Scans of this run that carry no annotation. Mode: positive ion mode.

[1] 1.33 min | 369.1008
[99.9973, 71];[106.0232, 72];[107.0091, 127];[113.9987, 301];[128.0163, 632];[130.0129, 39];[136.0417, 69];[146.0299, 58];[147.0584, 57];[151.0549, 42];[160.0115, 999];[161.0131, 52];[174.0301, 416];[175.0598, 64];[176.0385, 44];[189.0410, 44];[193.0702, 301];[194.0718, 44];[229.0407, 69];[262.0713, 41];[279.0983, 163];[325.1083, 62]

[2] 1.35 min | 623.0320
[289.9267, 57];[331.9403, 98];[351.9460, 54];[353.9442, 38];[373.9528, 38];[393.9608, 143];[413.9682, 99];[415.9639, 107];[455.9816, 137];[457.9781, 38];[475.9887, 174];[477.9827, 315];[478.9817, 38];[540.0026, 827];[541.0056, 97];[558.0137, 274];[559.0126, 36];[623.0321, 999]

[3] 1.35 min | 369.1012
[86.9817, 130];[99.9971, 76];[106.0250, 133];[107.0090, 107];[113.9988, 411];[114.9834, 72];[128.0167, 847];[129.0191, 95];[136.0399, 60];[136.9992, 90];[147.0597, 63];[151.0551, 67];[152.0390, 80];[160.0120, 999];[161.0148, 86];[174.0293, 450];[175.0582, 74];[189.0411, 61];[193.0712, 384];[229.0413, 123];[279.0996, 217];[280.0993, 58]

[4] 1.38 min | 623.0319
[289.9255, 39];[291.9213, 37];[331.9397, 74];[351.9480, 71];[393.9612, 158];[413.9682, 104];[415.9636, 116];[455.9807, 169];[457.9742, 51];[475.9885, 173];[477.9838, 319];[540.0031, 871];[541.0053, 93];[558.0138, 303];[623.0322, 999]

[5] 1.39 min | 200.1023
[69.0219, 49];[72.8887, 54];[79.0089, 49];[96.0385, 177];[97.0231, 104];[97.0407, 46];[98.0193, 56];[99.0389, 53];[106.0246, 453];[108.0442, 58];[114.0519, 54];[115.0169, 51];[125.0218, 49];[148.9500, 44];[158.0566, 48];[174.9433, 49];[174.9578, 62];[176.9528, 84];[184.0802, 50];[194.9648, 62];[198.0848, 53];[200.1021, 999]

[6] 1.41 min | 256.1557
[89.0160, 999];[95.0418, 82];[105.0298, 61];[107.0433, 58];[109.0617, 61];[122.0239, 58];[124.0383, 59];[132.9230, 66];[133.0503, 285];[134.0526, 72];[135.0462, 94];[144.0339, 161];[150.9365, 110];[152.0751, 75];[159.0117, 58];[167.0550, 164];[195.0965, 83];[198.0909, 89];[200.0600, 58];[212.0708, 62];[239.1367, 68];[252.9362, 76]

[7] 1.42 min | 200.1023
[79.0096, 111];[81.0241, 102];[91.0134, 70];[94.0251, 64];[96.0388, 205];[102.0499, 69];[105.0286, 72];[106.0254, 795];[107.0281, 82];[114.9322, 68];[115.9398, 53];[121.9280, 54];[123.0383, 66];[148.9462, 89];[152.0773, 80];[152.9741, 64];[155.0444, 67];[164.0770, 107];[174.9576, 138];[176.9532, 103];[182.0682, 106];[200.1023, 999]

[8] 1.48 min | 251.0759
[91.0115, 122];[107.0460, 58];[122.0225, 85];[126.0001, 89];[134.0354, 60];[135.0439, 63];[158.0674, 61];[160.0501, 67];[165.0184, 86];[179.0215, 302];[183.0319, 93];[189.0867, 83];[193.0376, 82];[203.9129, 118];[204.9222, 65];[205.0596, 58];[210.0448, 999];[211.0536, 72];[212.0444, 97];[220.0544, 866];[221.0551, 86];[251.0769, 567]

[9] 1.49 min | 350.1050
[86.9826, 29];[106.0269, 28];[112.9953, 30];[113.9979, 425];[115.0024, 26];[122.0443, 56];[141.9980, 116];[158.0492, 33];[159.0859, 31];[160.0116, 999];[161.0164, 130];[162.0065, 46];[170.0500, 27];[177.0254, 29];[190.0616, 25];[191.0544, 76];[197.0583, 23];[215.9811, 32];[247.0802, 24];[333.1320, 39];[333.1755, 27];[348.1305, 23]

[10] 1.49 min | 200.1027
[71.8820, 108];[93.0268, 67];[95.0050, 147];[95.0437, 65];[96.0396, 75];[97.0254, 69];[99.0355, 69];[105.0052, 81];[106.0246, 999];[115.0135, 61];[117.0330, 66];[118.9054, 85];[121.9275, 77];[124.9658, 74];[131.9362, 89];[132.9246, 91];[136.9178, 101];[152.0731, 64];[167.0407, 60];[174.9529, 205];[194.9666, 66];[200.1023, 636]

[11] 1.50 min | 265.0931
[80.9997, 49];[82.0068, 39];[106.0240, 22];[115.0060, 22];[122.0343, 269];[123.0420, 999];[124.0472, 59];[162.0712, 21];[174.0717, 55];[179.0367, 23];[191.1039, 28];[220.0680, 75];[237.0971, 32];[265.0938, 102]

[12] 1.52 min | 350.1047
[70.0154, 33];[104.0300, 37];[113.9985, 496];[115.0031, 51];[123.0450, 69];[128.0222, 39];[141.9952, 37];[144.0308, 32];[147.0578, 26];[148.0457, 29];[157.0540, 29];[160.0125, 999];[161.0134, 107];[164.0403, 27];[183.0917, 37];[191.0553, 123];[195.0733, 28];[200.0776, 34];[205.0633, 35];[210.9698, 27];[261.0930, 31]

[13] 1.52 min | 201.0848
[91.0120, 79];[96.0043, 80];[96.0375, 76];[102.0497, 84];[104.9923, 67];[106.0247, 999];[107.0280, 116];[118.9043, 71];[121.9271, 177];[123.0392, 65];[125.0206, 72];[131.9414, 90];[136.9209, 73];[142.0448, 71];[145.0316, 64];[154.9332, 54];[156.9295, 63];[158.0271, 96];[158.0652, 60];[161.9228, 68];[176.9502, 59];[184.0714, 57]

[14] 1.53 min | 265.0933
[80.9992, 70];[82.0061, 43];[122.0344, 234];[123.0421, 999];[124.0451, 80];[132.0089, 25];[137.0507, 25];[173.0648, 24];[174.0730, 76];[177.0845, 23];[179.0329, 22];[191.1026, 40];[220.0674, 78];[237.0941, 74];[265.0932, 117]

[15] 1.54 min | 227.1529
[79.0080, 52];[83.0026, 48];[95.0072, 48];[100.0706, 999];[101.0774, 57];[105.0301, 47];[109.0245, 43];[111.0051, 74];[120.0028, 50];[123.0418, 141];[137.0622, 45];[145.0815, 43];[151.0414, 52];[155.0292, 66];[156.0747, 50];[182.1278, 48];[184.9482, 56];[185.0549, 55];[199.1559, 45];[207.1195, 44];[209.1429, 100];[213.0414, 41]

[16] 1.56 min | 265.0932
[80.9995, 68];[82.0070, 62];[106.0234, 21];[108.0155, 23];[122.0344, 292];[123.0421, 999];[124.0460, 67];[173.0658, 24];[174.0740, 62];[179.0346, 35];[186.0755, 32];[187.0853, 27];[191.1028, 44];[220.0669, 73];[237.0965, 54];[265.0936, 152]

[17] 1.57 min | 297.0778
[72.9636, 72];[74.9586, 32];[84.9659, 116];[101.9958, 312];[106.0261, 41];[106.9583, 999];[107.9615, 36];[108.9554, 94];[110.0336, 55];[112.9670, 53];[115.0233, 38];[119.0485, 29];[122.0344, 74];[123.0419, 76];[124.0476, 53];[130.9805, 230];[133.0651, 49];[148.0099, 464];[150.0249, 58];[179.9870, 162];[253.0916, 39];[281.0883, 55]

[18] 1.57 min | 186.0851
[70.0198, 23];[81.0247, 29];[82.0206, 172];[83.0048, 50];[94.0237, 39];[98.9332, 20];[100.0341, 65];[107.0135, 18];[109.0247, 26];[115.0164, 48];[119.9193, 23];[123.0329, 18];[137.0044, 21];[138.0562, 47];[138.9828, 21];[144.0078, 20];[156.0499, 18];[167.0426, 56];[170.0690, 19];[180.9987, 22];[184.0453, 26];[186.0853, 999]

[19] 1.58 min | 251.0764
[124.0429, 45];[150.9353, 51];[151.9885, 53];[162.0611, 53];[178.0169, 68];[179.0235, 226];[180.0266, 60];[183.0320, 135];[192.0324, 155];[203.9137, 91];[204.9192, 65];[205.0701, 67];[210.0446, 999];[211.0518, 88];[212.0444, 64];[219.0515, 51];[220.0544, 874];[221.0559, 68];[233.0634, 72];[249.1370, 54];[249.1771, 67];[251.0771, 584]

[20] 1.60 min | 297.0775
[70.0171, 34];[72.9626, 117];[84.9659, 80];[101.9961, 407];[103.9925, 35];[106.0259, 33];[106.9585, 999];[107.9620, 35];[108.9571, 41];[110.0315, 51];[112.9659, 85];[115.0231, 40];[122.0351, 75];[123.0418, 90];[124.0489, 63];[130.9802, 330];[134.0242, 35];[148.0093, 481];[150.0071, 53];[164.9753, 35];[179.9865, 133];[281.0909, 73]

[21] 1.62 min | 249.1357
[119.0478, 82];[120.9710, 75];[123.0399, 72];[135.0319, 86];[135.0410, 99];[146.0339, 81];[147.0496, 84];[165.0185, 115];[178.0150, 143];[179.0226, 575];[183.0333, 192];[188.0699, 204];[189.0644, 75];[190.0963, 80];[192.0328, 274];[193.0365, 83];[202.0737, 115];[210.0462, 999];[220.0548, 479];[231.0878, 99];[233.0910, 80];[234.0466, 72]

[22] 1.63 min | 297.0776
[72.9633, 79];[84.9640, 60];[86.9802, 27];[101.9959, 352];[102.9971, 32];[106.9585, 999];[107.9625, 47];[108.9546, 77];[110.0302, 50];[112.9668, 50];[115.0283, 32];[122.0341, 57];[123.0415, 145];[124.0495, 32];[130.9808, 229];[137.0493, 29];[148.0099, 329];[149.0114, 31];[150.0231, 45];[179.9861, 119];[281.0891, 87];[283.0830, 34]

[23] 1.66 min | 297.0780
[70.0157, 31];[72.9637, 92];[84.9665, 45];[101.9965, 333];[103.9930, 30];[106.0249, 33];[106.9582, 999];[107.9619, 64];[108.9546, 75];[110.0322, 50];[112.9663, 86];[114.9824, 29];[122.0344, 62];[123.0440, 37];[124.0517, 34];[130.9805, 295];[144.0131, 33];[148.0097, 316];[150.0268, 49];[179.9868, 91];[253.0886, 31];[281.0892, 47]

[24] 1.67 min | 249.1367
[98.9881, 80];[108.0141, 65];[109.0268, 102];[119.0482, 67];[121.0282, 75];[122.0239, 88];[123.0425, 67];[144.0484, 70];[152.0075, 138];[160.0470, 98];[179.0214, 413];[180.0322, 67];[183.0324, 211];[186.9072, 70];[192.0342, 124];[202.0741, 76];[210.0457, 999];[211.0459, 94];[215.0703, 84];[219.0447, 92];[220.0545, 889];[249.1359, 166]

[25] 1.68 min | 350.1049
[86.9798, 28];[113.9983, 485];[114.9998, 38];[116.0001, 22];[118.0276, 21];[122.0491, 20];[142.0001, 63];[149.0371, 40];[157.0539, 22];[160.0116, 999];[161.0159, 42];[162.0078, 53];[162.0312, 20];[163.0562, 31];[176.0446, 22];[191.0526, 43];[193.0965, 23];[193.9758, 25];[217.1103, 28];[259.1151, 21];[304.1809, 23];[348.1731, 33]

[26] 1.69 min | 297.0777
[72.9628, 87];[84.9661, 39];[86.9817, 43];[101.9962, 393];[106.0249, 33];[106.9584, 999];[107.9625, 56];[108.9546, 105];[110.0312, 44];[112.9651, 71];[115.0256, 45];[116.0317, 37];[122.0333, 61];[123.0416, 101];[124.0502, 44];[130.9805, 272];[148.0102, 408];[150.0274, 42];[166.0160, 33];[179.9870, 111];[253.0911, 47];[281.0900, 54]

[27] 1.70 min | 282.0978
[105.0291, 37];[110.0322, 591];[116.0663, 24];[121.0302, 39];[121.0631, 27];[122.0343, 49];[123.0421, 999];[124.0491, 587];[125.0525, 25];[137.0477, 164];[144.0128, 78];[147.0563, 42];[148.0491, 28];[148.9899, 24];[204.0887, 69];[206.0484, 25];[221.1170, 226];[222.1211, 39];[223.0833, 45];[249.1177, 55];[253.0912, 138];[280.1687, 33]

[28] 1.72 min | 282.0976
[107.0180, 32];[110.0316, 574];[121.0629, 33];[122.0327, 67];[123.0421, 999];[124.0497, 646];[125.0528, 66];[135.0446, 47];[137.0470, 79];[139.0639, 73];[145.0428, 34];[147.0598, 34];[148.0447, 30];[177.0651, 32];[204.0888, 106];[208.0784, 39];[221.1172, 108];[223.0780, 37];[253.0920, 173];[262.1656, 34];[280.1449, 45];[280.2086, 27]

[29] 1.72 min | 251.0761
[95.0054, 41];[95.0418, 41];[109.0265, 40];[134.0235, 44];[135.0268, 43];[149.0667, 50];[150.0620, 52];[156.0185, 44];[178.0209, 47];[179.0234, 454];[180.0268, 73];[183.0300, 136];[192.0330, 130];[204.9207, 49];[210.0443, 999];[211.0479, 66];[212.0418, 53];[217.0825, 41];[220.0541, 590];[234.0487, 40];[234.9314, 44];[251.0762, 706]

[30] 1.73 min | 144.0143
[86.9784, 44];[98.9836, 79];[111.9820, 482];[112.9909, 999];[113.9952, 119];[114.9869, 70];[121.9283, 88];[126.0006, 415];[144.0157, 311]

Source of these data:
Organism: Pseudo-nitzschia multistriata
Instrument: impact HD
Extract: methanol; C18 solid phase extraction
Material: culture supernatant (exometabolome)
Project: Pseudo-nitzschia multistriata
MassIVE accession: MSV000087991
